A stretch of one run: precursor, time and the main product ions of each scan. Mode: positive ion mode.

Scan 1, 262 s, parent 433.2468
mz,intensity
101.094,164
107.083,134
125.031,156
163.072,145
166.085,136
171.129,136
227.126,551
228.134,139
232.110,147
239.121,128
240.130,147
245.136,999
258.178,142
288.176,142
330.168,184
378.673,139
388.978,156
391.679,139
397.222,320
414.350,136
415.227,320
416.234,228

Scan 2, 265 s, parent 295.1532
mz,intensity
136.897,107
160.132,999
161.130,116
176.019,131
205.068,136
208.138,129
209.193,184
229.088,119
233.148,225
235.177,104
236.095,143
236.142,133
257.255,119
260.216,119
275.203,107
277.149,121
277.208,104
285.022,107
293.169,150
293.241,539
293.293,136
295.154,240

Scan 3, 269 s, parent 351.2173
mz,intensity
105.035,107
119.082,83
141.056,100
159.081,85
161.086,75
171.126,94
180.132,105
183.093,105
218.169,73
235.129,105
237.728,109
263.091,73
290.209,88
291.013,113
291.156,105
317.203,85
331.199,79
331.224,75
331.775,102
335.705,83
349.192,87
351.214,999

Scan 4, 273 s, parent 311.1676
mz,intensity
127.110,750
149.098,899
155.103,683
165.094,716
168.066,882
199.144,766
218.120,683
240.159,599
249.142,616
249.230,999
250.152,616
253.201,933
265.073,666
275.203,816
277.188,683
278.252,999
293.163,649
294.183,666
309.124,649
309.202,799
309.236,799
311.165,882

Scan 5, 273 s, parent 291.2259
mz,intensity
92.056,226
105.068,136
112.068,181
133.065,143
142.122,170
156.099,166
159.117,140
160.134,999
161.132,283
186.130,147
208.994,166
209.123,151
241.116,196
245.209,155
248.110,189
248.135,143
271.176,166
273.176,155
273.216,403
281.201,177
289.143,294
289.180,215

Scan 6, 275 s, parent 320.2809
mz,intensity
119.963,166
171.028,262
199.874,202
207.085,207
219.214,232
223.127,232
236.120,217
238.223,202
245.986,242
250.139,192
259.058,282
263.049,212
266.244,212
267.250,222
284.256,217
285.146,177
302.265,999
302.311,161
303.187,146
303.263,187
304.276,237
320.278,853

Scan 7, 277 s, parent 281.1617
mz,intensity
105.070,440
133.061,330
143.039,410
163.189,500
170.027,460
175.030,480
184.037,340
187.114,530
193.157,410
199.087,509
205.102,300
207.136,330
211.079,889
221.030,999
222.014,420
223.136,509
238.106,380
240.822,300
250.211,450
263.104,530
264.144,450
279.153,370

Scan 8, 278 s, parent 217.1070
mz,intensity
83.868,135
125.939,19
131.998,37
153.026,165
155.121,86
157.102,176
175.020,165
177.074,135
178.119,210
217.104,999

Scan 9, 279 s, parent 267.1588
mz,intensity
103.052,736
128.067,753
130.998,701
149.003,876
151.148,999
159.112,578
176.080,508
201.018,964
202.168,210
209.106,701
209.152,526
213.093,859
226.110,788
247.133,771
265.132,753
265.197,561

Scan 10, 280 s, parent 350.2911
mz,intensity
99.041,527
156.953,688
172.102,850
181.050,648
190.088,756
203.132,513
207.096,513
233.151,661
251.054,635
253.214,999
261.142,527
262.104,621
277.131,540
293.705,891
303.163,621
306.171,580
313.263,553
322.085,715
322.156,797
323.250,797
348.786,527
350.294,729

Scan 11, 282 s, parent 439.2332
mz,intensity
114.067,197
142.933,238
173.082,156
191.066,225
213.111,160
226.017,174
260.075,229
276.066,211
282.163,197
283.154,156
303.156,170
377.969,192
378.696,229
397.189,188
415.221,238
420.253,229
421.216,183
421.245,160
435.866,252
436.270,261
437.217,412
439.230,999

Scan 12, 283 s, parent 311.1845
mz,intensity
114.960,229
116.972,258
130.998,210
145.986,244
171.095,224
193.021,239
210.109,283
221.024,214
227.131,253
245.911,253
251.199,312
254.165,297
261.180,195
278.219,205
291.207,214
293.213,400
293.238,200
294.205,278
295.786,224
307.171,210
309.135,195
311.181,999

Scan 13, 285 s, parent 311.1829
mz,intensity
105.064,234
116.055,182
120.859,210
122.067,215
152.957,191
161.096,253
163.146,196
177.122,215
185.081,239
209.132,272
211.145,210
217.192,215
221.036,239
222.082,196
229.103,210
237.026,210
251.226,220
293.204,421
297.126,225
309.131,201
309.203,320
311.183,999

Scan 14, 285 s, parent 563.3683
mz,intensity
102.070,290
120.079,245
128.162,245
133.085,520
177.122,260
221.131,504
243.154,305
249.101,280
270.106,275
309.187,275
343.078,255
350.192,255
353.234,325
363.211,245
371.148,330
371.324,275
436.372,250
478.661,275
529.827,265
544.509,255
556.936,360
561.333,999

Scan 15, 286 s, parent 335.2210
mz,intensity
90.918,117
109.015,170
149.022,131
149.059,131
166.971,147
189.178,120
205.119,120
235.094,100
240.999,134
244.991,145
246.076,136
249.969,117
277.224,120
279.079,134
291.183,111
305.155,136
315.221,173
316.268,122
319.191,131
328.009,142
333.208,237
335.217,999

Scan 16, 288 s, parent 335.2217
mz,intensity
118.995,231
124.041,236
163.004,219
175.064,296
196.111,390
202.115,313
202.939,236
207.214,266
217.168,219
223.091,213
236.093,225
237.097,231
240.986,313
273.180,236
293.835,384
295.143,219
316.294,254
317.189,272
326.180,360
333.150,213
333.210,319
335.218,999

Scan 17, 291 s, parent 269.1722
mz,intensity
110.060,257
119.084,233
149.010,317
174.793,269
197.152,281
203.932,185
211.076,233
212.113,251
223.129,999
224.129,239
229.221,215
235.167,305
253.120,161
256.050,144
266.985,245
267.083,245
267.160,281

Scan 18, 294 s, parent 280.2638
mz,intensity
84.018,208
112.988,150
156.084,222
167.035,145
175.025,198
185.024,198
223.071,198
223.127,198
227.171,164
235.155,179
247.196,227
261.216,154
262.256,159
264.258,304
272.152,246
276.271,227
278.180,256
278.244,188
280.260,999

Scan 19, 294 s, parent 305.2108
mz,intensity
87.978,315
107.085,251
176.852,158
208.118,304
219.017,146
222.118,315
245.072,240
245.145,228
246.995,210
263.011,76
265.223,158
267.191,210
285.274,286
303.153,251
303.274,210
305.208,999

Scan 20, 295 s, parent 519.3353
mz,intensity
133.104,371
147.080,330
221.140,330
245.135,685
251.046,330
257.948,354
267.099,346
277.214,371
303.167,435
326.820,387
345.199,411
347.223,363
399.083,419
403.217,346
409.213,363
429.285,322
445.302,354
458.208,371
490.671,371
509.729,379
516.785,395
517.309,999

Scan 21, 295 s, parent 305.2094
mz,intensity
196.831,359
205.071,438
217.066,421
220.102,184
245.082,272
247.102,307
260.114,167
287.190,219
289.180,202
294.217,351
305.207,999

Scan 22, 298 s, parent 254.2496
mz,intensity
119.061,400
133.100,369
146.085,215
168.030,246
193.993,277
210.198,361
219.102,361
221.036,338
252.170,515
254.248,999

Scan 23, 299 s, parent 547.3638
mz,intensity
102.066,348
143.110,477
176.183,340
188.106,492
190.118,356
194.162,333
256.796,394
319.188,431
331.224,333
374.217,379
407.224,363
449.208,348
467.313,348
469.881,394
475.319,522
485.320,401
511.775,348
543.172,363
544.360,386
545.274,340
545.341,833
547.365,999

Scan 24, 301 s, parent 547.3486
mz,intensity
103.026,461
122.032,529
222.046,470
225.114,418
231.132,359
247.017,376
253.106,350
262.127,452
277.143,700
293.126,478
293.177,376
297.163,495
317.171,546
325.171,393
341.208,418
390.246,444
442.220,452
474.118,376
479.554,470
528.532,410
533.296,418
545.345,999

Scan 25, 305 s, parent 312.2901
mz,intensity
91.894,766
135.044,766
151.004,216
161.096,882
174.020,833
175.022,300
221.039,533
222.141,716
254.127,366
265.073,566
267.151,699
268.102,450
272.253,416
276.267,683
278.239,999
285.183,683
289.091,599
294.276,983
295.180,799
310.206,616
310.266,483

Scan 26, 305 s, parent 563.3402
mz,intensity
123.072,484
137.892,494
142.908,484
148.988,526
153.023,620
251.194,452
287.196,442
308.180,484
322.119,547
326.205,578
363.169,505
373.232,484
425.495,473
438.212,536
445.247,547
482.255,473
489.480,442
508.044,442
517.132,452
547.349,452
558.284,547
561.339,999

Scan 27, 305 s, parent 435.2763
mz,intensity
121.102,792
139.113,637
141.065,603
171.113,568
174.898,758
199.135,913
202.851,861
207.056,792
225.212,792
237.287,792
318.267,551
319.155,534
332.007,586
334.219,706
344.188,655
348.232,844
376.963,741
393.725,775
415.038,568
416.194,603
416.231,637
433.249,999

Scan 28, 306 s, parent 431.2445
mz,intensity
156.943,446
170.978,404
196.942,510
233.145,351
248.138,340
251.160,308
274.085,468
318.175,446
325.167,574
325.224,478
330.127,383
339.900,340
341.112,383
353.166,457
372.260,298
387.194,457
397.323,595
405.160,500
429.197,500
429.239,340
429.281,574
431.248,999

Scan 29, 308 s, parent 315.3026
mz,intensity
81.957,186
123.116,201
135.114,244
181.117,205
191.088,330
221.029,449
225.093,253
245.067,201
254.248,999
255.204,234
255.277,268
269.979,196
275.198,425
280.268,210
284.136,196
287.831,220
295.211,306
298.270,320
299.193,373
301.222,239
312.830,191
315.300,583

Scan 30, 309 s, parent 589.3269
mz,intensity
118.895,676
121.064,548
121.104,470
199.124,539
203.105,529
247.067,509
293.940,558
294.289,450
325.146,411
351.172,470
384.212,685
401.215,705
414.289,421
415.233,725
449.208,568
484.251,441
551.383,558
553.299,999
571.342,441
587.247,578
587.357,519
587.776,480

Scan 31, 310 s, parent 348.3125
mz,intensity
94.065,143
121.097,153
151.045,183
159.082,166
170.045,137
218.178,117
249.114,113
251.242,137
291.088,120
295.279,203
307.112,133
307.136,140
312.299,120
320.145,156
330.294,160
330.319,123
331.184,160
331.312,146
333.241,117
346.166,133
346.263,130
348.310,999

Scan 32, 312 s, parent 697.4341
mz,intensity
177.087,196
191.143,184
235.024,212
241.088,171
260.971,212
315.186,167
376.225,228
383.272,167
431.208,188
491.311,175
510.313,184
537.155,200
549.317,216
564.282,167
567.051,167
579.172,290
656.552,192
656.588,212
666.400,232
676.937,175
695.400,179
697.426,999

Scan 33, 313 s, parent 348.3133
mz,intensity
110.069,165
123.043,161
134.077,169
137.888,235
149.051,165
151.116,135
154.160,148
232.037,209
235.097,161
245.082,156
259.132,143
289.139,182
290.145,178
291.102,174
304.152,156
309.261,143
314.289,161
329.210,187
330.297,174
331.184,156
338.120,139
348.314,999

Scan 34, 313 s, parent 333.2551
mz,intensity
111.103,730
131.003,701
137.060,745
157.100,701
157.182,671
197.149,671
201.123,999
255.207,820
273.223,537
275.203,626
276.128,552
277.131,552
289.099,775
290.254,492
291.248,477
295.283,477
310.203,537
313.186,477
313.313,790
314.293,552
331.187,790
331.305,656

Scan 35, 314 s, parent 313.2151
mz,intensity
127.964,892
135.045,749
155.101,696
181.125,874
200.156,678
205.040,820
205.060,731
209.192,856
210.068,660
219.011,696
221.035,928
222.100,696
223.097,714
254.022,910
261.219,803
271.263,678
274.108,999
279.196,820
279.234,820
293.242,785
294.225,945
311.211,767

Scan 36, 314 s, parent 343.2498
mz,intensity
101.068,474
105.070,463
111.113,433
117.078,433
126.162,546
149.129,463
177.005,412
179.231,494
209.144,422
209.198,474
220.067,422
227.200,927
236.096,484
240.233,999
241.088,412
249.098,463
251.198,412
254.254,556
277.218,433
299.174,474
302.131,412
324.285,453

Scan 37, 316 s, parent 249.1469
mz,intensity
92.001,690
174.152,799
188.929,999
205.139,908
213.160,745
214.097,327
214.149,781
220.126,908
221.107,781
231.171,872
247.158,781

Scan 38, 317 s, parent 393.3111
mz,intensity
82.967,43
109.071,40
125.022,40
149.020,54
189.126,44
211.065,38
228.943,43
260.213,43
268.267,137
281.148,50
290.245,36
305.103,42
333.194,41
335.303,94
362.215,45
374.340,44
377.245,39
377.392,37
381.369,39
386.106,43
391.238,37
393.306,999

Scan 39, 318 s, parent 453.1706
mz,intensity
189.227,54
193.129,72
207.899,51
241.091,90
258.066,45
297.143,46
320.130,46
325.063,52
326.108,64
348.291,48
361.128,57
377.110,69
393.306,132
407.226,58
435.180,64
437.292,49
451.087,55
451.167,49
451.205,51
451.243,55
451.284,58
453.168,999

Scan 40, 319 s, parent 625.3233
mz,intensity
143.087,73
144.074,82
155.116,86
205.051,86
229.091,84
229.139,77
233.130,92
284.146,95
292.171,73
295.683,118
307.147,84
310.232,79
318.290,77
437.204,95
523.238,75
593.329,97
605.338,95
607.328,79
623.300,135
623.319,94
623.340,84
625.320,999

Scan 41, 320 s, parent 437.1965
mz,intensity
121.038,56
135.119,48
166.922,50
190.080,48
192.055,50
193.999,67
196.172,49
271.138,56
307.171,63
312.141,48
344.200,62
358.234,49
367.698,59
381.245,52
389.194,52
404.320,52
410.369,58
418.260,48
418.305,55
435.225,48
435.271,108
437.192,999

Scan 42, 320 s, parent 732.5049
mz,intensity
123.041,210
139.118,182
177.058,186
179.143,222
199.127,194
231.171,186
282.280,356
300.297,198
318.297,999
319.304,307
320.305,202
330.175,230
340.290,186
438.197,267
439.200,202
455.307,190
516.161,190
577.277,198
618.225,194
663.429,210
695.449,332
727.649,247

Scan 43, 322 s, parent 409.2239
mz,intensity
140.917,422
189.156,734
218.190,515
247.095,750
259.097,562
262.204,577
307.168,422
316.127,702
318.982,625
334.237,671
335.235,671
347.186,577
349.154,702
353.212,500
365.190,406
370.305,468
381.226,765
382.062,765
406.007,577
407.194,625
407.240,999
407.351,453

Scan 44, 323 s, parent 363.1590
mz,intensity
102.054,576
107.002,432
123.043,538
124.050,490
129.074,528
177.082,384
204.072,403
225.834,403
250.077,384
281.275,394
303.038,403
308.302,509
311.139,394
326.329,403
327.304,394
344.229,413
344.315,999
344.687,423
345.319,663
346.333,384
356.740,413
361.306,576

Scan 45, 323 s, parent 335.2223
mz,intensity
148.132,209
177.222,79
181.122,205
204.165,39
205.230,134
206.012,170
219.026,241
219.869,225
229.199,241
236.102,122
243.017,138
243.206,178
244.996,229
257.887,118
259.075,146
280.148,36
288.967,170
318.157,190
319.191,130
323.136,83
333.200,498
335.221,999

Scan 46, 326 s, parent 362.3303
mz,intensity
97.064,325
118.941,476
155.125,285
165.127,349
195.109,436
227.128,365
232.083,507
233.078,301
234.039,365
235.201,285
235.250,293
242.211,341
278.143,404
301.181,373
308.295,317
324.145,365
324.988,285
326.302,476
327.292,468
344.310,507
360.161,325
362.327,999

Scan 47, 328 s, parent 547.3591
mz,intensity
151.038,343
214.135,359
227.125,382
237.121,351
291.109,367
295.184,343
351.183,398
363.212,359
371.259,328
381.272,382
388.252,343
389.272,359
406.704,359
407.242,492
411.745,382
423.097,460
429.255,367
439.258,359
517.246,328
529.351,375
545.345,999
547.363,702

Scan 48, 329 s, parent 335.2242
mz,intensity
131.005,865
135.102,686
213.125,581
216.014,552
219.144,731
223.207,731
232.058,477
242.217,612
255.159,477
265.135,760
267.167,581
273.005,596
276.102,775
277.178,537
295.197,552
298.245,448
320.219,612
324.963,581
328.232,581
333.176,462
333.206,999
333.322,641

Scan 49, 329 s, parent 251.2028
mz,intensity
75.897,509
111.117,783
116.953,646
117.037,313
149.012,529
158.876,999
160.990,783
169.143,901
191.132,333
192.140,372
193.996,764
200.083,940
230.002,607
232.065,333
233.185,548
234.149,157
235.210,901
239.755,744
249.143,705
249.188,744
249.214,666

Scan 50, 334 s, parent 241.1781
mz,intensity
107.097,166
108.084,183
124.127,260
129.087,150
133.095,154
147.109,138
163.146,175
169.120,166
179.092,73
181.157,175
190.104,235
198.944,114
205.194,211
207.174,183
218.920,154
221.184,126
222.203,37
223.169,146
224.109,162
239.142,231
241.178,999

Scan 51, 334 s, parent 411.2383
mz,intensity
106.949,367
156.111,344
163.085,352
178.956,367
217.186,384
223.133,487
248.097,360
251.084,367
265.106,352
273.173,384
293.231,447
304.818,392
311.143,384
333.215,328
338.343,407
348.165,328
349.189,424
366.191,471
373.094,336
393.268,328
394.267,304
409.231,999

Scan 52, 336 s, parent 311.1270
mz,intensity
130.832,177
140.909,210
142.938,430
148.973,253
175.114,229
197.912,172
219.008,148
221.033,205
224.920,205
233.157,210
251.065,205
276.204,229
277.214,182
291.203,182
293.214,229
294.161,186
295.231,253
296.303,186
308.246,163
309.127,291
309.212,421
311.126,999

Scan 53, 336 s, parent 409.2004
mz,intensity
86.018,111
135.118,111
179.977,111
190.134,103
211.114,122
217.124,111
229.049,105
258.053,111
258.098,111
267.151,130
324.027,100
326.133,116
332.195,132
332.380,105
364.149,165
370.078,116
371.174,116
394.266,113
406.684,132
407.184,127
407.225,154
409.197,999

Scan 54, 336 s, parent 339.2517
mz,intensity
113.022,233
119.084,163
167.081,159
179.911,155
203.183,171
207.047,155
208.151,175
249.195,245
250.085,175
254.162,229
279.192,187
281.041,159
281.174,163
292.332,198
299.167,567
302.778,229
303.305,187
305.113,198
309.190,225
323.242,183
337.102,999
339.247,673

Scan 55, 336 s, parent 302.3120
mz,intensity
150.967,262
165.974,152
210.039,250
218.970,250
253.274,213
259.209,286
265.203,244
270.201,244
282.280,999
283.281,402
284.294,536
285.176,262
285.282,341
287.196,79
297.191,231
300.166,670
300.238,116
300.279,262
300.335,225

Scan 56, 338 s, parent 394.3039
mz,intensity
123.041,581
142.934,522
149.012,522
179.114,775
201.038,701
203.157,686
216.890,611
236.175,999
241.954,730
248.110,835
249.060,730
286.135,611
305.993,641
309.117,641
311.122,879
311.168,760
313.115,596
333.059,656
335.213,507
337.121,566
343.192,745
377.249,596

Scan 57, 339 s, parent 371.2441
mz,intensity
85.032,181
126.042,139
149.012,228
157.105,139
171.105,181
183.110,204
245.184,181
248.235,220
255.232,455
260.033,143
276.171,174
283.077,181
297.246,150
309.247,147
313.235,193
334.296,158
337.114,147
343.189,177
354.331,216
354.867,150
369.257,266
371.245,999

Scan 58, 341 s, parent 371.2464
mz,intensity
111.124,269
115.086,228
122.105,245
123.134,275
136.922,222
173.074,245
223.201,228
227.047,228
252.041,356
253.211,269
255.235,999
256.231,292
268.262,491
285.049,304
309.198,257
312.243,228
322.835,245
350.818,327
353.275,298
355.296,269
365.202,269
371.241,391

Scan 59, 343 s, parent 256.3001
mz,intensity
101.056,75
111.956,72
135.116,104
150.027,88
152.114,72
166.981,70
185.056,86
187.166,81
194.193,142
195.203,57
197.110,66
204.179,57
211.201,57
219.211,68
235.115,75
237.180,70
239.199,86
240.285,75
243.818,54
253.306,81
254.206,70
256.299,999

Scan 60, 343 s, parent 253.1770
mz,intensity
109.098,333
111.117,410
112.114,325
115.978,418
123.081,294
123.118,356
138.133,341
141.129,372
149.134,279
155.106,434
163.110,287
165.125,372
175.146,302
179.140,341
193.996,302
217.191,999
218.205,341
234.076,333
235.205,643
251.127,589
251.160,434
253.178,503

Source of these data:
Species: Homo sapiens
MS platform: maXis
Sample: method: electrospray ionization (positive), C18 reverse phase, maXis Impact; clinical group: healthy; extract: ethanol-water (1:1); material: skin swab
Study: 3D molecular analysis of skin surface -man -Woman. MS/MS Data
